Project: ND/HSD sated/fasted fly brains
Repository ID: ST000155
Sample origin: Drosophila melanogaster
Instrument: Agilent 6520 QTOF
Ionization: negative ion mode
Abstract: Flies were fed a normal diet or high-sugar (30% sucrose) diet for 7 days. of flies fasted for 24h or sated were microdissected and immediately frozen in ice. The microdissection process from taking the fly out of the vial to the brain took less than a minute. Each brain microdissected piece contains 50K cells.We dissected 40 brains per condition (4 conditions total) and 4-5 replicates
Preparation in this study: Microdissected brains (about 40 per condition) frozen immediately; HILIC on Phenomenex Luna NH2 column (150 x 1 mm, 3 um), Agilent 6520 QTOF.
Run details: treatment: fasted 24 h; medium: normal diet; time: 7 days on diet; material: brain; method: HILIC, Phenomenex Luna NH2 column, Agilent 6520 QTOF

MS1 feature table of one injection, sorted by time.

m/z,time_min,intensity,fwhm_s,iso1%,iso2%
253.019,31.84,1.0e3,29,-,-
199.170,31.84,6.7e2,33,-,-
379.910,31.84,6.7e2,42,-,-
233.047,31.85,8.2e2,6,-,-
212.914,31.90,7.7e2,41,-,-
358.876,31.92,9.4e2,11,-,-
413.821,31.92,7.4e2,16,-,-
138.936,31.92,6.9e2,8,-,-
416.869,31.94,6.9e2,23,-,-
186.973,31.95,1.6e3,53,-,-
259.919,31.95,1.1e3,24,-,-
354.854,31.95,7.9e2,31,-,-
276.928,31.95,7.9e2,23,-,-
413.871,31.95,7.7e2,8,-,-
939.997,31.95,6.8e2,15,-,-
194.938,31.97,1.9e3,64,-,-
257.924,31.97,1.6e3,162,-,-
168.962,31.97,7.2e2,28,-,-
233.045,31.99,8.8e2,9,-,-
152.930,31.99,7.2e2,33,-,-
177.038,32.00,1.0e3,7,-,-
208.072,32.02,1.5e3,10,-,-
415.872,32.04,9.2e2,51,-,-
199.171,32.05,7.1e2,8,-,-
293.890,32.07,1.3e3,106,-,-
533.810,32.07,8.7e2,62,-,-
271.084,32.07,7.0e2,17,-,-
209.933,32.07,6.7e2,15,-,-
234.921,32.09,1.7e3,18,-,-
214.912,32.09,1.2e3,29,-,-
247.051,32.09,9.3e2,31,-,-
312.985,32.09,7.0e2,39,-,-
330.916,32.10,1.0e3,96,-,-
594.772,32.12,8.8e2,37,-,-
176.931,32.12,7.4e2,12,-,-
520.845,32.14,9.3e2,84,-,-
199.169,32.14,8.3e2,6,-,-
501.839,32.14,6.8e2,55,-,-
247.046,32.15,1.1e3,14,-,-
173.076,32.17,8.4e2,92,-,-
399.863,32.17,6.8e2,27,-,-
227.201,32.17,6.7e2,12,-,-
710.466,32.22,9.3e2,9,-,-
339.902,32.22,8.2e2,14,-,-
256.238,32.24,6.7e2,7,-,-
287.911,32.25,8.3e2,73,-,-
196.904,32.25,7.1e2,5,-,-
710.971,32.27,9.9e2,18,-,-
416.873,32.27,7.4e2,8,-,-
168.963,32.27,6.8e2,14,-,-
150.936,32.29,1.0e3,57,-,-
134.972,32.29,7.9e2,16,-,-
276.931,32.29,7.7e2,20,-,-
235.183,32.30,1.1e3,10,-,-
137.939,32.30,6.9e2,6,-,-
253.022,32.32,8.6e2,9,-,-
152.933,32.32,7.4e2,6,-,-
199.167,32.32,7.2e2,12,-,-
285.049,32.34,1.2e3,5,-,-
214.914,32.34,8.9e2,10,-,-
120.038,32.39,1.6e3,14,-,-
656.793,32.39,8.2e2,89,-,-
285.046,32.40,1.3e3,28,-,-
254.904,32.40,6.7e2,40,-,-
177.041,32.42,1.2e3,32,-,-
435.084,32.42,1.2e3,29,-,-
312.906,32.44,1.9e3,59,-,-
723.982,32.44,1.0e3,81,-,-
318.888,32.45,1.4e3,36,-,-
499.846,32.45,6.7e2,18,-,-
500.843,32.47,1.4e3,9,-,-
141.016,32.47,7.9e2,38,-,-
1042.042,32.49,1.3e3,6,-,-
958.971,32.49,1.3e3,50,-,-
969.002,32.49,1.2e3,35,-,-
261.059,32.49,1.1e3,8,-,-
794.009,32.49,1.1e3,10,-,-
1016.986,32.49,8.5e2,12,39,-
455.834,32.49,8.4e2,76,-,-
195.032,32.49,7.6e2,37,-,-
855.979,32.49,7.3e2,72,-,-
994.032,32.49,7.2e2,68,-,-
413.871,32.49,7.1e2,7,-,-
98.952,32.54,7.6e2,11,-,-
416.871,32.54,7.1e2,34,-,-
129.091,32.54,6.7e2,12,-,-
579.815,32.57,9.7e2,74,-,-
535.808,32.59,1.3e3,111,-,-
379.910,32.59,6.8e2,54,-,-
199.171,32.60,7.6e2,30,-,-
294.889,32.67,9.7e2,28,-,-
710.476,32.67,9.6e2,17,44,-
434.974,32.67,7.2e2,20,-,-
233.045,32.69,1.1e3,45,-,-
364.888,32.69,7.7e2,25,-,-
312.906,32.70,1.7e3,35,27,-
260.917,32.70,6.9e2,17,-,-
358.879,32.72,9.2e2,26,-,-
141.018,32.72,7.2e2,4,-,-
439.881,32.72,6.6e2,8,-,-
